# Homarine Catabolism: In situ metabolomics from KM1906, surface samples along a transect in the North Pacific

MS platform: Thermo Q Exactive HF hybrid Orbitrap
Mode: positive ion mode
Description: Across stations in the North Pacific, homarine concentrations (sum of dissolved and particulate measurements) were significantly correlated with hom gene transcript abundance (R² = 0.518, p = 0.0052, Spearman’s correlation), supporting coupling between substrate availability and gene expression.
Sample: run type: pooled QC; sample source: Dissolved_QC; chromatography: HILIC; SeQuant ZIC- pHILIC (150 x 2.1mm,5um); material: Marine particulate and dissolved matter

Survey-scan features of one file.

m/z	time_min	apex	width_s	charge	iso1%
60.058	12.40	1.1e5	16	-	-
173.031	12.41	3.5e5	16	-	-
75.056	12.41	2.8e5	7	-	-
211.042	12.44	2.3e5	16	-	-
111.092	12.44	1.4e5	71	-	-
376.143	12.47	5.6e5	16	-	-
377.146	12.49	4.1e6	15	1	1
372.191	12.49	2.1e6	15	-	-
371.187	12.49	2.7e5	15	-	-
393.120	12.49	1.5e5	15	-	-
399.128	12.50	2.2e5	14	-	-
461.129	12.50	1.1e5	14	-	-
60.058	12.66	1.1e5	8	-	-
112.062	12.93	1.7e5	14	-	-
100.113	13.08	1.7e5	23	-	-
230.917	13.10	1.7e5	80	-	-
60.058	13.12	1.3e5	32	-	-
100.113	13.20	2.0e5	58	-	-
194.998	13.23	1.2e5	103	-	-
111.092	13.29	1.3e5	13	-	-
178.986	13.31	2.8e5	104	1	7
200.968	13.32	1.8e5	86	-	-
209.013	13.35	1.1e5	103	-	-
193.002	13.38	3.0e5	99	-	-
208.935	13.38	2.4e5	86	1	7
186.953	13.40	1.9e5	91	-	-
139.988	13.45	3.1e5	108	1	5
207.018	13.45	2.8e5	103	-	-
60.058	13.46	1.1e5	8	-	-
164.971	13.48	1.4e5	102	-	-
111.092	13.59	1.2e5	14	-	-
72.082	13.60	2.5e5	59	-	-
214.984	13.60	2.1e5	91	-	-
112.062	13.60	2.0e5	12	-	-
287.992	13.60	1.3e5	16	-	-
115.964	13.60	1.0e5	96	-	-
246.965	13.62	2.5e5	17	-	-
100.076	13.62	2.5e5	126	-	-
319.107	13.62	1.3e5	16	-	-
156.991	13.69	1.9e5	104	-	-
